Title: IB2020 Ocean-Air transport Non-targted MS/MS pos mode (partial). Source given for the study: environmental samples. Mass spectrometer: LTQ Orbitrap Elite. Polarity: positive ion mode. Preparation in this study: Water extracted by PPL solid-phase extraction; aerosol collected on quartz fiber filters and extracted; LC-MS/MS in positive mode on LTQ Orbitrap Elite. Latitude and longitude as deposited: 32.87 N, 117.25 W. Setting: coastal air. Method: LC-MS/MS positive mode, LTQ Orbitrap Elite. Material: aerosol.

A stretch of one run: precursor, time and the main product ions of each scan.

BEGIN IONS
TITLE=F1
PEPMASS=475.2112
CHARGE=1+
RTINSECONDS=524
83.0851 1
95.0850 2
107.0487 33
107.0845 2
109.0647 1
109.1003 2
121.0643 2
121.1002 1
123.0796 2
123.1160 1
151.0747 1
151.1102 1
153.0904 1
175.1109 2
179.1434 1
190.8456 1
201.1618 2
221.1145 1
233.0400 1
237.1085 1
261.1079 2
261.1465 1
275.1608 3
278.2654 1
279.9001 1
289.1385 2
291.1547 2
305.1711 1
327.1574 7
369.1686 40
387.1760 3
395.2386 4
431.2750 1
440.2643 1
443.2368 1
475.2115 100
END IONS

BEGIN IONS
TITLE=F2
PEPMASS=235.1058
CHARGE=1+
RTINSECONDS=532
111.0534 22
151.0388 58
152.0421 2
235.1059 100
END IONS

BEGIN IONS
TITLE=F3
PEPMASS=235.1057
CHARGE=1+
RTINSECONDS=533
111.0534 19
151.0388 47
152.0421 2
235.1058 100
END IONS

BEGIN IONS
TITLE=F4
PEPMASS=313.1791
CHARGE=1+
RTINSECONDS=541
71.0858 8
81.0695 18
83.0854 8
85.0646 9
95.0850 18
99.0440 8
107.0852 9
109.1008 26
113.0593 9
113.0957 9
119.0852 8
121.1006 11
123.1168 9
133.1008 9
137.0594 8
145.1011 7
147.1169 10
159.0803 11
159.1162 9
185.0956 100
189.0910 8
197.0969 7
198.1489 7
199.1510 9
203.1787 7
211.1119 13
221.1544 7
225.1645 8
267.1742 39
267.2120 10
271.1318 7
277.2159 13
285.1841 10
295.1330 11
295.1685 29
295.2059 12
END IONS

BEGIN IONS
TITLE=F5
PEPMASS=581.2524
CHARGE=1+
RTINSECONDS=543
107.0487 66
107.0844 3
121.1009 3
123.0416 7
124.9545 3
125.0953 4
125.8758 3
167.0668 3
181.0828 3
193.0833 5
193.1210 3
207.0993 6
209.0768 4
221.1140 5
223.0928 3
235.0981 3
239.1250 3
243.7906 2
251.1228 3
265.1410 5
277.1415 3
291.1577 4
321.1655 4
335.1801 5
337.1989 3
349.1965 3
349.2353 5
351.1745 4
379.1727 4
393.2222 4
407.2435 4
413.3821 3
421.2148 3
451.3235 3
467.1260 3
475.2101 100
END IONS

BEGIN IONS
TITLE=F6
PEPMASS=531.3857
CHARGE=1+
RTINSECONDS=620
411.3084 1
531.3856 100
END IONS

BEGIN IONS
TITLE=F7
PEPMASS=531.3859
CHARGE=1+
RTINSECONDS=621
531.2721 12
531.3856 100
END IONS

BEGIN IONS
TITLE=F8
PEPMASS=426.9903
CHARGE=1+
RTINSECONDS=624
69.0697 1
167.1042 7
171.0050 1
189.0157 4
247.1479 2
250.1348 1
276.0333 1
278.9023 1
301.1408 8
302.1440 1
303.0199 1
313.0410 1
315.1201 11
316.1232 2
317.0345 1
328.0642 2
331.0511 1
346.0741 1
384.9440 1
411.9672 1
426.9912 100
END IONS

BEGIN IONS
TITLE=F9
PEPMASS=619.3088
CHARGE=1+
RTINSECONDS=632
305.1752 1
499.3582 4
500.3616 1
539.3486 1
619.3078 100
END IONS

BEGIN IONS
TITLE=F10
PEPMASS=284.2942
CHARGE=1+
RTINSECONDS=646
228.2317 82
284.2940 100
END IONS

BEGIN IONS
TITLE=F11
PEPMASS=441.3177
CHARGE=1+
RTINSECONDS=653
81.0696 86
83.0851 35
90.9868 28
95.0853 100
97.1008 34
100.0129 32
101.0587 69
105.0689 31
107.0847 51
109.1007 88
121.1007 50
123.1167 70
129.0538 41
135.1159 58
137.1320 35
147.1164 60
149.1315 73
158.1620 33
161.1320 57
161.9473 30
165.0901 33
173.0771 34
185.1298 36
189.1646 29
202.0845 33
205.1569 29
313.2146 29
314.2119 30
326.2209 45
353.2658 48
389.7200 35
423.0439 30
423.3214 69
423.3664 37
431.9994 34
433.6581 33
END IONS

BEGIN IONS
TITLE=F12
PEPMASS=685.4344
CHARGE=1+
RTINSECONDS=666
671.4057 1
685.4332 100
END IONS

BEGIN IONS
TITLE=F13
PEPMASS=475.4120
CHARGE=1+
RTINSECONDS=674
81.0701 3
95.0854 3
109.1008 4
113.0601 2
121.1010 3
123.1165 3
135.1166 3
305.1302 4
306.1328 11
307.1354 11
335.1417 4
361.1921 13
362.1958 62
363.1985 99
405.2161 3
415.3532 6
417.3698 100
418.2575 10
419.2610 28
END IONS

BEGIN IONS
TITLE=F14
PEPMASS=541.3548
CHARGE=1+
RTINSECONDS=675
69.0453 100
89.0595 5
133.0854 5
361.1926 14
417.2548 10
473.3155 3
END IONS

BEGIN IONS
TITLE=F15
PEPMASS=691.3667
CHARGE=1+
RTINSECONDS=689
58.9077 1
76.0448 1
150.9053 1
154.1658 1
169.8739 1
179.0676 1
182.8397 1
195.0989 1
210.1751 1
237.1083 1
277.0786 1
283.7758 1
331.2283 1
331.2690 1
336.2233 1
400.6934 1
416.3143 1
435.2332 1
503.3625 1
519.3605 1
552.9344 1
571.4153 3
616.9785 1
674.4380 1
691.3654 100
END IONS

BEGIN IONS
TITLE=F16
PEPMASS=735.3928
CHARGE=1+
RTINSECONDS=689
68.0054 1
77.0093 1
118.9453 1
123.0414 2
145.1356 1
155.0301 1
155.9800 1
223.0937 1
228.8151 2
240.2246 1
275.2603 2
290.0013 1
424.6872 1
448.0197 1
477.7198 1
483.8837 1
490.1262 1
499.9656 1
542.1246 1
735.3914 100
END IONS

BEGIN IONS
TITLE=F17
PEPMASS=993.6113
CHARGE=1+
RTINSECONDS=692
68.8961 1
141.8512 2
142.1741 1
145.0159 2
201.1112 3
307.8989 1
313.2373 11
321.0866 2
331.9067 2
339.7853 1
347.6947 1
401.2149 3
411.0649 1
429.0609 1
481.2770 17
482.2757 5
535.3232 14
536.3191 4
553.7415 2
622.3737 1
681.3795 13
682.3773 3
735.4150 5
777.9393 2
881.4692 2
941.0667 1
993.6090 100
END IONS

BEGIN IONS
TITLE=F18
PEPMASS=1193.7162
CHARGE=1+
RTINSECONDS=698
105.9386 7
147.0376 10
201.1114 20
313.2372 24
319.9719 7
357.7429 6
401.7941 7
460.0426 6
481.2766 18
486.1788 7
535.3222 16
536.7437 8
677.0436 7
681.3732 23
707.0958 7
715.3823 6
735.4149 15
830.6506 7
906.5066 8
996.3904 7
1035.5160 8
1068.5208 8
1193.7120 100
END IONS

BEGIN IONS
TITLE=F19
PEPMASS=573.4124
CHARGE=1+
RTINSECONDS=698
69.0699 10
96.1078 10
100.9791 11
102.1223 11
404.4604 16
515.4421 100
519.8550 10
END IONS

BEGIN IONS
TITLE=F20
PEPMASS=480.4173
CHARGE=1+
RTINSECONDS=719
52.9755 4
71.0854 8
93.1088 4
98.9838 100
116.9936 9
142.9371 8
156.8214 4
163.0753 4
164.1819 4
219.2805 4
316.9051 5
368.3819 4
392.2754 5
425.0836 5
END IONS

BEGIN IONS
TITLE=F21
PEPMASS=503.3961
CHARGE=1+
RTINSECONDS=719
69.0445 100
81.8774 8
98.9839 51
140.0091 7
167.0549 12
199.9526 7
368.3661 7
384.3907 7
385.1755 9
494.1550 9
END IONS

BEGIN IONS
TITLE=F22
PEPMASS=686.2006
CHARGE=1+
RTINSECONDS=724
91.0570 44
114.0732 12
149.0440 13
167.0552 45
169.0526 5
221.0838 4
223.0628 7
223.0821 4
225.0423 34
226.0422 9
227.0209 8
227.0410 11
239.0943 57
240.0949 18
241.0913 18
285.0090 11
286.0100 6
287.0096 7
299.0613 26
300.0592 7
301.0589 14
303.0221 7
341.0194 7
343.0175 5
355.0693 32
356.0704 14
357.0673 32
359.0273 87
360.0280 56
361.0256 100
373.0807 7
375.0771 9
420.9911 11
429.0887 8
431.0874 15
590.4849 4
END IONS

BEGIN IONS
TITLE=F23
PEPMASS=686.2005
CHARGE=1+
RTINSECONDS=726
91.0570 43
114.0725 11
119.1492 4
149.0437 12
167.0551 37
169.0512 6
221.0833 7
223.0632 13
225.0420 25
226.0422 8
227.0203 7
227.0393 11
239.0947 55
240.0952 14
241.0907 16
285.0068 10
287.0056 6
299.0602 22
300.0609 12
301.0571 17
305.0164 6
341.0182 6
343.0111 7
344.9907 4
355.0687 33
356.0685 18
357.0679 31
359.0276 100
360.0284 52
361.0258 100
373.0789 5
375.0779 4
418.9935 4
420.9916 10
429.0819 7
431.0887 13
END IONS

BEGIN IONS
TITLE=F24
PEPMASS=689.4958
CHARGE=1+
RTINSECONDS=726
79.9902 5
89.0598 5
90.9655 5
182.9936 5
195.0989 17
223.1306 14
323.8725 6
361.0273 10
362.0274 10
433.2522 29
459.4026 5
467.3722 11
489.3513 39
495.3990 10
517.3863 47
629.5446 5
689.4877 100
END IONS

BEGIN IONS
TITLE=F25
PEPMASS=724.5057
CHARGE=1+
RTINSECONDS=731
56.9713 4
66.0607 4
119.0243 4
120.0976 4
142.9388 5
188.0280 5
253.0127 5
303.1402 5
316.3826 6
316.7238 5
347.8175 5
365.7750 5
400.3296 5
439.2026 15
475.5062 5
495.2655 35
511.2603 81
529.2662 10
546.5607 6
551.3264 22
567.3218 100
585.3287 5
598.8565 5
623.3848 31
714.4668 5
END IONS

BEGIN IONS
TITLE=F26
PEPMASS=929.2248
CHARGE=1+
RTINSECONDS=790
60.9107 5
60.9131 4
79.0338 5
88.0180 6
106.9876 5
110.8422 5
143.8903 4
235.1046 6
410.2805 5
452.1519 6
709.3187 5
724.5702 5
862.0999 5
929.2226 100
END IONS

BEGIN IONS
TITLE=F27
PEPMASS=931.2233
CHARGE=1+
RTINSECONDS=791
54.0840 4
57.9282 3
82.0603 3
108.0752 4
123.9496 4
135.0406 4
144.9561 4
164.9739 4
167.0853 4
182.8452 5
326.6886 4
337.6758 5
435.7569 4
626.9150 6
725.7247 4
931.2218 100
END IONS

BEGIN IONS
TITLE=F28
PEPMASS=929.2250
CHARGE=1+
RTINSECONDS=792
59.9408 4
66.0252 4
89.9323 5
142.9813 5
165.9802 6
168.2119 5
174.7893 5
181.9603 5
189.0080 5
425.1207 5
510.3063 5
590.4033 5
645.5781 5
649.1243 5
712.5341 5
929.2222 100
END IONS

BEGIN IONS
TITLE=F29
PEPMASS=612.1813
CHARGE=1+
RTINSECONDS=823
91.0570 39
114.0730 9
149.0445 8
167.0551 30
168.0541 6
169.0516 5
221.0835 8
225.0432 5
239.0946 53
240.0954 20
241.0914 26
268.9775 9
270.9744 7
285.0087 20
286.0093 9
286.9854 5
287.0103 12
288.9863 7
299.0612 37
300.0614 17
301.0587 31
303.0197 13
304.0179 6
305.0189 10
344.9772 5
346.9736 8
355.0693 56
356.0697 37
357.0673 100
373.0789 13
374.0788 8
375.0776 19
417.0343 10
418.9916 6
419.9958 6
420.9927 20
END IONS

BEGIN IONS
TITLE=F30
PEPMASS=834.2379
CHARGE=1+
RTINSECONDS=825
91.0570 34
149.0444 17
167.0551 50
168.0543 9
221.0833 11
225.0425 25
226.0424 7
227.0220 8
239.0945 76
240.0961 22
241.0911 18
268.9776 9
270.9734 7
285.0085 23
286.0085 7
286.9859 6
299.0612 100
300.0616 38
301.0591 41
303.0187 13
344.9739 12
345.9742 7
346.9721 9
355.0690 71
356.0702 35
357.0672 48
359.0277 43
360.0279 22
361.0252 28
373.0789 13
374.0773 10
375.0783 11
415.0364 10
417.0305 8
418.9938 7
420.9907 7
END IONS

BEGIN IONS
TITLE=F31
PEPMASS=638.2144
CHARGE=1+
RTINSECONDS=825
58.9836 4
60.8917 5
61.9611 5
80.9982 6
88.9781 5
133.0704 5
162.9514 6
266.1562 5
283.2616 100
311.2936 91
379.0909 5
406.9748 5
434.9276 6
END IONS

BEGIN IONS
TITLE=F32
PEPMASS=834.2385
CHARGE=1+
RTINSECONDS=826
91.0570 31
149.0442 19
167.0549 62
168.0562 7
169.0532 7
221.0832 14
225.0426 28
226.0422 8
227.0228 9
239.0945 92
240.0950 23
241.0918 28
268.9785 10
281.0529 7
285.0086 21
299.0610 100
300.0616 41
301.0583 46
303.0196 13
344.9759 13
345.9778 7
346.9741 9
355.0689 91
356.0698 42
357.0672 63
359.0271 49
360.0288 23
361.0254 30
373.0793 17
374.0799 10
375.0773 16
415.0357 12
416.0384 7
417.0324 13
418.9915 9
420.9921 11
END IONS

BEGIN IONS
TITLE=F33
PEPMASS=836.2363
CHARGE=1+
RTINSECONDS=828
91.0568 42
149.0446 13
167.0550 76
168.0563 20
169.0524 11
221.0840 15
225.0432 20
226.0430 11
227.0407 16
239.0945 93
240.0954 45
241.0907 47
242.0948 12
285.0099 18
287.0076 18
299.0612 95
300.0619 63
301.0583 100
302.0602 22
303.0194 16
303.0584 14
344.9762 15
346.9742 16
355.0695 56
356.0692 53
357.0664 94
358.0688 38
359.0279 27
359.0659 25
360.0300 29
361.0264 47
362.0270 17
363.0245 14
375.0784 18
376.0789 11
417.0369 14
END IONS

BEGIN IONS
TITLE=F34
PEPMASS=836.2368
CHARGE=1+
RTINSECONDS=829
91.0569 35
149.0448 23
167.0551 58
168.0557 16
169.0522 18
221.0844 9
225.0420 27
226.0444 17
227.0405 17
239.0943 81
240.0944 37
241.0912 66
242.0930 9
285.0086 17
287.0072 12
299.0608 78
300.0607 56
301.0579 100
302.0592 29
305.0184 14
306.0168 10
346.9741 18
347.9744 10
355.0686 59
356.0680 43
357.0670 99
358.0678 31
359.0275 29
359.0657 28
360.0286 28
361.0255 50
362.0258 17
363.0237 12
375.0764 18
417.0322 13
420.9913 10
END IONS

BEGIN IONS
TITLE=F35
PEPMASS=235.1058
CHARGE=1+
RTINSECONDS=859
111.0533 16
113.9631 2
131.9740 4
151.0387 47
154.9906 1
179.1070 1
217.1223 1
217.1592 1
224.8992 1
226.8943 1
229.9282 1
235.1059 100
END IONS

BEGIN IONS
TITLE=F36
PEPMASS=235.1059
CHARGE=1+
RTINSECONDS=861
111.0533 18
113.9633 2
131.9738 3
151.0387 49
211.9294 1
235.1060 100
END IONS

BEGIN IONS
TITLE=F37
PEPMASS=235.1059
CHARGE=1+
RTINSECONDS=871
111.0532 16
131.9740 2
151.0386 48
211.9285 1
217.1584 1
229.9265 2
235.1059 100
END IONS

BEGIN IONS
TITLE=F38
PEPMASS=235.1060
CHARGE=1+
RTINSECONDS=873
111.0531 17
113.9627 2
131.9732 2
151.0385 47
179.1054 1
193.1206 1
211.9254 1
217.1581 1
229.9253 1
235.1057 100
END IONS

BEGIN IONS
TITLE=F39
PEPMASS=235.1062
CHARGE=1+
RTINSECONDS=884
111.0532 16
113.9631 1
131.9741 2
151.0386 46
211.9286 1
217.1578 1
235.1059 100
END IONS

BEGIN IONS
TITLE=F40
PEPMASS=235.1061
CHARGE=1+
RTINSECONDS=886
111.0533 17
131.9743 2
151.0387 46
217.1225 1
217.1588 1
235.1059 100
END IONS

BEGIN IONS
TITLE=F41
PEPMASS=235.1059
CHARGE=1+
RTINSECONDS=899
111.0532 18
113.9633 1
131.9735 1
151.0386 44
217.1583 1
235.1058 100
END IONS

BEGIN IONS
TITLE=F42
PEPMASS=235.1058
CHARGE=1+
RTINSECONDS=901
111.0533 16
151.0387 44
217.1585 1
235.1058 100
END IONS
